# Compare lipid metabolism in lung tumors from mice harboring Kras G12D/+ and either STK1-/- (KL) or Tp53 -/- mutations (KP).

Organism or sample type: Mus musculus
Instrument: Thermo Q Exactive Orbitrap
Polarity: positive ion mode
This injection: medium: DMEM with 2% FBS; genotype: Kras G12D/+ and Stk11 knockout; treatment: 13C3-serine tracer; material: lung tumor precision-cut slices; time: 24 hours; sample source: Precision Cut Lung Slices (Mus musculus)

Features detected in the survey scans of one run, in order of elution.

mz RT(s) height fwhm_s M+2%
954.782 916 1.5e6 13 -
694.598 916 1.2e6 7 -
609.524 916 1.1e6 19 -
925.769 916 8.6e5 9 -
920.311 916 8.5e5 6 73
1011.915 916 8.2e5 15 -
674.608 916 1.1e6 8 -
906.752 916 7.2e5 8 -
907.780 916 6.5e5 14 -
928.797 917 1.2e6 14 -
865.765 917 3.3e6 18 -
866.724 917 2.4e6 14 -
870.736 917 2.0e6 16 -
889.753 917 1.8e6 16 -
880.814 917 7.8e5 16 -
942.755 918 4.4e6 13 -
905.747 918 2.4e6 14 -
810.755 918 1.9e6 18 -
984.886 918 1.5e6 19 -
642.603 919 6.8e6 7 11
866.767 919 2.1e6 16 -
867.727 919 1.5e6 14 -
952.777 919 5.2e6 14 -
881.757 919 4.6e6 18 -
852.730 919 1.4e6 10 -
647.559 919 1.1e6 6 -
903.721 919 1.1e6 13 -
537.524 920 6.4e6 19 -
943.758 920 3.2e6 12 -
919.716 920 2.4e6 15 -
811.758 920 1.1e6 17 -
808.703 920 9.4e5 8 -
929.765 920 6.7e5 4 -
647.459 920 6.6e5 8 -
933.809 920 9.1e5 17 -
780.750 920 7.3e5 28 -
654.619 920 7.0e5 12 -
867.770 921 7.3e5 21 -
960.750 921 7.1e5 12 -
864.803 922 1.2e6 21 -
902.745 922 1.1e6 9 -
785.739 922 6.3e6 10 -
897.730 922 8.5e5 9 -
602.599 922 7.1e5 6 -
699.678 923 2.3e6 14 -
884.735 923 6.7e5 6 -
605.549 924 1.8e6 7 -
932.808 924 1.2e6 23 -
976.761 924 1.1e6 11 -
878.760 925 4.5e6 19 -
700.682 925 1.2e6 15 -
787.746 925 1.1e6 8 -
855.731 925 9.4e5 17 -
833.700 925 7.4e5 13 -
829.746 925 4.0e6 16 -
865.805 925 1.0e6 17 -
859.722 925 6.6e5 9 -
830.766 926 1.6e6 14 -
920.772 926 6.9e5 3 -
879.764 926 2.7e6 18 -
900.730 926 1.2e6 9 -
834.777 926 1.0e6 12 -
646.650 926 9.1e5 6 -
664.660 926 9.1e5 8 -
995.780 927 6.9e5 10 -
812.735 927 6.4e5 13 -
826.689 927 1.5e6 12 -
571.472 927 9.4e5 10 -
900.704 928 1.4e6 17 -
1535.418 928 1.1e6 5 -
676.624 928 4.5e6 6 15
833.773 928 2.3e6 14 -
659.597 928 1.9e6 8 -
1328.303 928 1.3e6 5 103
858.719 928 1.1e6 9 -
1557.407 928 9.9e5 6 -
835.781 928 9.5e5 10 -
1327.298 928 9.4e5 2 -
713.715 928 8.4e5 7 -
1426.985 928 7.2e5 9 -
890.758 928 6.8e5 16 -
1306.321 929 3.2e6 4 -
1531.386 929 2.3e6 7 -
912.794 929 2.1e6 32 -
1559.419 929 2.1e6 5 34
826.750 929 1.7e6 10 -
1507.391 929 1.7e6 6 -
668.618 929 1.1e6 12 -
1506.383 929 8.5e5 5 -
936.750 929 7.3e5 12 -
676.648 929 6.9e6 6 10
674.642 929 3.6e6 7 -
675.645 929 3.2e6 6 -
829.763 929 1.9e6 9 -
1533.395 929 1.2e6 6 -
1486.407 929 1.1e6 5 -
830.750 929 1.0e6 15 -
1536.423 929 9.9e5 6 -
901.707 929 7.0e5 13 -
636.656 930 6.6e6 7 11
1509.404 930 3.7e6 6 32
831.767 930 3.0e6 14 -
827.753 930 2.5e6 14 -
1305.317 930 1.4e6 4 -
954.842 930 1.3e6 3 -
1581.401 930 9.1e5 6 55
633.582 930 8.9e5 9 -
1444.010 930 7.5e5 5 -
915.742 930 7.2e5 12 -
780.708 930 7.0e5 16 -
712.588 930 6.4e5 7 -
756.614 930 2.8e6 6 23
825.747 930 2.6e6 10 -
946.727 930 2.2e6 8 -
697.589 930 1.7e6 12 -
1529.379 930 1.2e6 6 -
1558.415 930 1.0e6 4 -
823.680 930 8.9e5 12 -
784.720 930 8.3e5 15 -
1532.389 931 2.1e6 6 -
847.757 931 1.5e6 8 -
1485.404 931 1.5e6 5 -
846.753 931 1.1e6 8 -
1484.401 931 7.9e5 7 -
994.737 931 7.5e5 3 -
907.790 931 7.0e5 9 -
675.607 931 6.7e5 9 -
1443.007 931 6.6e5 12 -
824.743 932 1.7e6 14 -
901.768 932 7.7e5 21 -
694.641 933 3.5e6 18 -
696.687 933 1.2e6 6 -
704.581 933 7.8e5 12 -
879.784 933 7.3e5 15 -
625.519 934 1.1e6 9 -
783.718 934 1.4e6 12 -
860.733 934 1.1e6 16 -
889.796 934 6.7e5 14 -
915.742 934 6.5e5 3 -
916.796 935 1.3e6 17 -
591.571 935 8.4e5 9 -
678.676 935 3.6e6 7 -
905.780 935 2.1e6 20 -
954.760 935 1.9e6 32 -
895.706 935 1.8e6 24 -
952.759 935 1.6e6 15 -
698.593 935 9.0e5 10 -
1679.506 935 8.0e5 6 -
908.735 935 6.3e5 7 -
680.682 936 6.4e6 7 11
679.679 936 3.5e6 6 -
626.608 936 1.4e6 8 -
836.734 936 8.6e5 7 -
610.585 936 6.8e5 5 -
857.733 937 1.1e6 13 -
592.574 937 6.4e5 8 -
904.775 937 2.8e6 19 -
744.657 937 1.9e6 17 -
609.582 937 7.9e5 8 -
920.769 937 7.7e5 15 -
1054.296 938 2.9e6 5 96
978.760 938 2.3e6 20 -
1000.761 938 1.1e6 14 -
912.765 938 7.5e5 15 -
646.649 938 4.8e6 7 25
881.739 938 1.2e6 19 -
906.780 938 8.9e5 6 -
1022.791 938 7.8e5 12 -
955.762 938 7.4e5 8 -
664.660 939 6.3e6 7 24
977.759 939 2.8e6 29 -
1729.515 939 2.7e6 15 -
1734.469 939 1.6e6 17 -
728.634 939 1.2e6 5 -
1024.736 939 8.9e5 14 -
622.650 940 1.0e6 7 -
695.639 940 6.6e5 5 -
743.653 940 5.9e6 18 -
902.781 940 5.4e6 20 -
926.797 940 4.4e6 21 -
926.745 940 1.5e6 10 -
1001.758 940 1.4e6 17 -
700.624 940 8.0e5 5 -
893.700 941 7.0e6 25 -
952.833 941 6.5e6 32 -
1017.774 941 4.3e6 13 -
599.503 941 4.1e6 20 -
1727.508 941 3.6e6 15 -
896.709 941 8.4e5 6 -
880.734 941 3.5e6 21 -
1732.463 941 2.4e6 17 -
1730.518 941 1.4e6 15 -
578.523 941 1.2e6 37 -
945.831 941 8.4e5 6 -
1016.771 942 6.1e6 12 -
855.744 942 2.8e6 17 -
838.747 942 9.2e5 4 -
732.613 943 1.9e6 7 -
1778.526 943 1.5e6 16 -
914.794 944 2.7e6 20 -
944.826 944 9.1e5 21 -
768.649 944 9.0e5 5 -
897.754 944 3.5e6 26 -
856.747 944 1.7e6 16 -
950.719 944 1.3e6 17 -
897.694 944 1.0e6 15 -
917.800 944 8.6e5 13 -
696.592 944 6.6e5 6 -
903.785 945 3.2e6 20 -
813.738 945 8.5e5 2 -
1777.524 945 1.5e6 10 -
885.813 945 1.0e6 11 84
1733.466 946 2.6e6 17 -
878.788 946 1.3e6 3 -
1002.761 946 1.1e6 17 -
951.722 946 8.9e5 17 -
792.707 946 8.2e5 5 -
1473.978 946 8.1e5 8 -
799.681 946 8.1e5 4 -
828.715 946 7.2e5 13 -
898.727 946 3.4e6 9 -
952.795 946 1.5e6 20 -
929.827 946 1.4e6 19 -
834.718 946 1.3e6 9 -
965.811 946 9.8e5 23 -
1731.523 946 8.8e5 12 -
846.737 947 4.5e6 12 -
1784.487 947 9.9e5 6 -
881.800 947 7.7e5 14 -
1010.910 947 7.4e5 10 -
839.554 947 6.5e5 23 -
814.672 947 4.0e6 6 23
577.519 947 3.4e6 34 -
862.749 947 1.1e6 10 -
1782.479 947 1.1e6 17 -
900.730 947 8.4e5 9 -
880.796 947 8.4e5 12 -
837.549 947 6.5e5 12 -
934.879 948 2.4e6 41 -
1469.022 948 1.7e6 7 -
600.507 948 1.6e6 19 -
812.735 948 1.0e6 12 -
971.777 948 7.1e5 10 -
943.715 948 3.1e6 32 -
1785.491 948 6.5e5 6 -
896.709 948 6.5e5 8 -
954.839 949 1.5e6 34 -
964.806 949 1.3e6 12 -
1451.997 949 1.1e6 8 -
842.688 949 7.6e5 7 -
928.823 949 5.3e6 30 -
708.614 949 5.2e6 7 12
976.761 949 2.3e6 9 -
978.838 949 1.2e6 15 -
601.520 949 1.1e6 9 -
947.709 949 1.1e6 13 -
1049.837 949 9.7e5 14 -
993.904 949 7.5e5 11 -
730.649 949 7.0e5 17 -
915.795 950 2.1e6 23 -
1470.026 950 1.3e6 8 -
1783.482 950 1.3e6 17 -
750.712 950 5.7e6 30 17
1703.507 950 3.4e6 17 66
899.729 950 1.6e6 14 -
1710.469 950 1.5e6 13 -
1754.527 950 1.4e6 11 -
714.603 950 1.1e6 6 -
932.776 950 8.7e5 23 -
813.698 950 8.2e5 4 -
781.747 950 7.9e5 8 -
1474.983 950 7.8e5 7 -
896.709 950 7.2e5 8 -
953.799 951 1.3e6 15 -
1709.466 952 2.3e6 14 -
1759.482 952 1.0e6 14 -
931.773 952 1.4e6 7 -
715.606 952 6.9e5 6 -
960.803 953 1.6e6 20 -
905.763 953 1.8e6 11 -
810.718 953 1.1e6 4 -
1048.833 953 9.5e5 15 -
892.775 953 7.6e5 8 -
1708.463 954 2.0e6 11 -
804.744 954 2.0e6 15 -
904.762 954 1.7e6 14 -
936.766 954 1.3e6 14 -
824.656 954 6.9e5 9 -
680.634 955 1.7e6 11 -
859.713 955 1.6e6 15 -
825.659 955 8.1e5 10 -
1760.486 955 7.3e5 10 -
908.775 955 6.4e5 16 -
976.833 956 4.3e6 22 -
960.765 956 1.1e6 4 -
1753.524 956 1.1e6 15 -
887.752 956 9.7e5 14 -
1707.523 956 9.4e5 3 -
865.768 956 8.7e5 6 -
758.630 956 8.4e5 10 -
836.545 956 6.8e5 7 -
681.637 956 9.4e5 9 -
1758.478 956 7.6e5 13 -
889.796 957 1.3e6 19 -
805.748 957 1.4e6 9 -
547.472 957 8.8e5 10 -
948.775 957 7.4e5 8 -
861.738 957 6.6e5 27 -
977.836 958 3.0e6 25 -
857.768 958 1.4e6 17 -
858.804 958 1.4e6 12 -
961.768 958 8.5e5 6 -
832.749 958 7.8e5 13 -
901.727 958 7.3e5 5 -
860.769 958 1.8e6 21 -
509.493 958 1.8e6 12 -
838.752 958 9.3e5 6 -
864.823 959 1.4e6 15 -
854.789 960 2.6e6 18 -
888.792 960 2.4e6 21 -
952.760 960 2.4e6 13 -
954.775 960 1.2e6 11 -
831.746 960 1.6e6 3 -
866.830 960 1.0e6 15 -
859.807 961 2.4e6 14 -
861.772 961 1.4e6 11 -
876.704 961 1.6e6 15 -
1688.478 961 1.3e6 8 -
553.510 961 1.2e6 10 -
880.787 961 1.0e6 6 -
887.789 962 7.3e6 26 -
857.799 962 2.3e6 14 -
862.786 962 2.0e6 9 -
881.780 962 1.6e6 15 -
1003.853 962 1.2e6 14 -
877.768 962 1.1e6 10 -
860.716 962 1.0e6 6 -
1002.775 962 8.3e5 10 -
873.694 962 7.7e5 14 -
856.734 962 3.4e6 19 -
863.820 962 2.3e6 15 -
720.650 962 1.6e6 10 -
920.828 962 1.3e6 17 -
902.745 962 1.0e6 15 -
510.496 962 7.4e5 15 -
876.801 963 2.2e6 20 -
814.689 963 9.2e5 6 -
835.723 963 8.4e5 9 -
1684.464 964 7.5e6 16 -
1682.517 964 6.5e6 17 19
669.686 964 8.9e5 8 -
893.801 964 1.3e6 12 -
886.749 964 6.5e5 3 -
666.676 965 2.3e6 7 -
667.679 965 1.8e6 7 -
855.793 965 1.7e6 16 -
865.826 965 1.4e6 15 -
884.807 965 1.3e6 13 -
728.635 965 9.8e5 7 -
884.752 965 8.1e5 12 -
870.703 966 7.6e6 17 -
1686.468 966 4.8e6 16 -
890.792 966 4.5e6 19 -
668.682 966 3.2e6 5 -
861.813 966 2.5e6 17 -
878.746 966 1.8e6 6 -
1002.848 966 1.3e6 14 -
837.737 966 1.3e6 26 -
867.834 966 8.3e5 12 -
699.596 966 2.4e6 6 -
892.798 966 2.1e6 17 -
857.739 966 1.4e6 16 -
934.822 966 1.2e6 18 -
552.507 967 4.9e6 21 -
744.592 967 3.3e6 7 -
727.566 967 3.2e6 8 -
811.758 967 8.4e5 13 -
935.732 967 6.8e5 18 -
933.732 968 2.2e6 14 -
960.828 968 1.1e6 16 -
833.734 968 1.1e6 12 -
910.750 968 1.1e6 10 -
891.796 969 2.6e6 17 -
836.736 969 1.9e6 12 -
960.764 969 7.7e5 8 -
746.599 969 6.7e5 7 -
856.795 969 1.4e6 16 -
883.749 970 1.4e6 13 -
984.892 970 8.4e5 43 -
921.831 970 8.0e5 20 -
630.618 971 1.1e6 16 -
830.725 971 9.4e5 13 -
814.689 971 7.2e5 3 -
997.726 971 3.1e6 10 -
810.755 971 1.6e6 14 -
812.734 971 8.5e5 9 -
999.793 971 8.2e5 6 -
786.601 971 7.0e5 8 -
720.590 971 6.8e5 6 -
886.750 972 9.9e5 16 -
